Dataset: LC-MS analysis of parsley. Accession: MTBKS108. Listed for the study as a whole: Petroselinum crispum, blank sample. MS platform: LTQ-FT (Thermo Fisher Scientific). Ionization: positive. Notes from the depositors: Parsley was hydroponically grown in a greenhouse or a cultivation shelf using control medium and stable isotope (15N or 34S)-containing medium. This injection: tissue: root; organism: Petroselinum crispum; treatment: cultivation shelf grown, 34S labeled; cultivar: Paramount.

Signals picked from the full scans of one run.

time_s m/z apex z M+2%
706 691.069 4.5e4 - -
706 448.538 4.3e4 - -
706 564.723 4.2e4 - -
706 558.578 4.2e4 - -
706 745.537 4.0e4 - -
706 422.797 3.8e4 - -
706 747.864 3.5e4 - -
706 481.994 3.2e4 - -
708 560.320 1.3e5 - -
708 563.836 1.2e5 - -
708 1067.838 1.2e5 3 -
708 1116.860 1.1e5 - -
708 562.073 1.1e5 - -
708 612.646 1.1e5 - -
708 1203.320 9.9e4 - -
708 1117.194 9.7e4 - -
708 516.972 9.3e4 2 -
708 1262.930 8.9e4 - -
708 1165.881 8.8e4 - -
708 1165.549 8.8e4 1 -
708 1311.621 8.4e4 - -
708 921.451 8.0e4 - -
708 502.628 8.0e4 - -
708 971.127 7.7e4 - -
708 1354.000 6.9e4 - -
708 1096.774 6.8e4 - -
708 516.229 6.3e4 - -
708 824.721 6.0e4 - -
708 671.962 5.9e4 - -
708 483.724 5.7e4 - -
708 368.595 5.5e4 - -
708 1203.068 5.4e4 - -
708 480.170 5.3e4 - -
708 957.119 5.2e4 - -
708 1202.887 5.2e4 - -
708 780.841 5.2e4 - -
708 707.808 5.1e4 - -
708 1276.601 4.9e4 - -
708 460.745 4.8e4 - -
708 776.031 4.8e4 - -
708 516.848 4.4e4 - -
708 604.261 4.4e4 - -
708 958.397 4.0e4 - -
708 611.603 3.8e4 - -
708 449.380 3.8e4 - -
708 480.812 3.6e4 - -
708 481.241 3.3e4 - -
710 673.220 1.2e5 - -
710 1170.060 1.2e5 2 -
710 502.613 1.2e5 - -
710 1218.251 1.1e5 3 -
710 677.025 1.1e5 - -
710 921.438 1.0e5 3 -
710 1125.873 9.8e4 - -
710 520.466 8.8e4 2 -
710 1105.717 8.3e4 - -
710 1279.362 8.2e4 - -
710 394.912 8.1e4 - -
710 1352.648 8.0e4 - -
710 519.963 7.9e4 - -
710 520.340 7.6e4 - -
710 610.565 7.6e4 - -
710 1007.457 7.5e4 - -
710 425.289 7.3e4 - -
710 517.344 6.9e4 2 -
710 839.160 6.8e4 - -
710 368.584 6.8e4 - -
710 910.082 6.7e4 3 -
710 1170.307 6.7e4 - -
710 674.484 6.0e4 - -
710 1425.930 6.0e4 - -
710 877.383 5.8e4 - -
710 460.730 5.6e4 - -
710 1213.905 5.5e4 3 -
710 1104.839 5.3e4 1 -
710 516.724 5.1e4 2 -
710 840.141 5.1e4 - -
710 1422.674 4.3e4 - -
710 731.326 4.1e4 - -
710 611.951 4.1e4 - -
710 559.884 3.9e4 - -
710 1351.454 2.9e4 - -
710 1024.990 2.9e4 - -
712 1169.811 1.2e5 - -
712 1096.525 1.2e5 2 -
712 520.717 1.1e5 2 -
712 480.491 1.0e5 - -
712 1122.358 9.9e4 - -
712 1315.629 9.4e4 2 -
712 1242.845 9.2e4 2 -
712 1133.292 9.2e4 2 -
712 1352.397 8.9e4 - -
712 1206.579 8.6e4 - -
712 1316.298 8.6e4 - -
712 483.074 8.4e4 - -
712 1364.988 8.4e4 - -
712 1206.827 8.4e4 - -
712 394.918 8.0e4 - -
712 1316.382 7.7e4 - -
712 841.124 7.1e4 - -
712 479.849 6.9e4 - -
712 613.692 6.8e4 - -
712 518.090 6.7e4 - -
712 853.375 6.5e4 - -
712 450.506 6.2e4 - -
712 1056.150 6.1e4 3 -
712 561.634 5.5e4 - -
712 677.297 5.0e4 - -
712 1117.527 4.9e4 - -
712 1129.411 4.6e4 - -
712 563.542 4.5e4 - -
712 518.214 4.1e4 - -
712 448.259 3.8e4 - -
712 845.080 3.8e4 - -
714 1133.544 1.2e5 - -
714 1266.938 8.7e4 3 -
714 1243.596 8.4e4 - -
714 481.779 7.6e4 - -
714 959.103 7.6e4 3 -
714 585.267 7.3e4 - -
714 1279.608 7.0e4 - -
714 519.588 7.0e4 - -
714 517.965 6.8e4 - -
714 460.736 6.8e4 - -
714 781.037 6.7e4 - -
714 614.285 6.1e4 - -
714 1203.571 5.7e4 - -
714 963.534 5.3e4 - -
714 1154.533 5.3e4 - -
714 1353.147 5.3e4 - -
714 670.707 5.1e4 - -
714 926.910 4.9e4 - -
714 1007.794 4.6e4 - -
714 861.389 4.2e4 3 -
714 562.366 3.3e4 - -
714 1105.814 3.0e4 - -
716 634.272 1.2e5 - -
716 780.341 1.1e5 - -
716 789.844 1.1e5 - -
716 1382.182 9.4e4 - -
716 502.634 9.2e4 - -
716 1105.764 8.2e4 - -
716 1105.172 7.8e4 3 -
716 394.931 7.0e4 - -
716 482.102 7.0e4 - -
716 425.306 5.7e4 - -
716 813.036 4.9e4 - -
716 368.602 4.7e4 - -
716 294.142 4.1e4 - -
716 1008.462 3.5e4 - -
716 293.137 3.1e4 - -
716 1106.170 3.1e4 - -
718 707.306 1.0e5 - -
718 561.238 5.6e4 - -
718 911.079 4.8e4 - -
718 482.858 3.2e4 - -
720 425.319 4.3e4 - -
722 585.775 7.0e4 - -
722 493.134 4.2e4 - -
722 393.127 4.1e4 - -
722 635.168 3.1e4 - -
724 502.639 7.6e4 - -
724 789.859 6.3e4 - -
724 368.605 4.3e4 - -
724 394.935 4.3e4 - -
725 503.172 8.3e4 - -
725 294.129 5.1e4 - -
725 425.313 3.4e4 - -
727 148.060 8.1e4 - -
727 148.060 4.4e4 - -
727 489.192 4.2e4 - -
729 666.208 1.2e5 1 -
729 295.113 5.0e4 - -
729 418.155 3.5e4 - -
729 183.085 3.1e4 - -
729 394.110 3.0e4 - -
731 564.212 7.0e4 - -
733 301.085 2.7e4 - -
737 552.918 4.1e4 - -
737 281.063 3.8e4 - -
738 614.347 5.5e4 - -
738 413.105 4.3e4 - -
740 345.139 5.3e4 - -
740 691.135 5.1e4 - -
740 221.042 3.7e4 - -
742 917.275 4.9e4 1 -
742 896.344 2.8e4 - -
744 614.311 6.3e4 - -
744 996.361 3.6e4 1 -
744 362.165 3.2e4 - -
745 866.335 7.6e4 1 -
745 345.139 7.4e4 - -
745 525.191 4.5e4 - -
745 1353.998 3.6e4 - -
745 221.041 3.5e4 - -
745 1343.878 2.8e4 - -
745 1348.916 2.8e4 - -
747 343.123 8.4e4 - -
747 697.240 6.1e4 1 -
747 394.933 3.4e4 - -
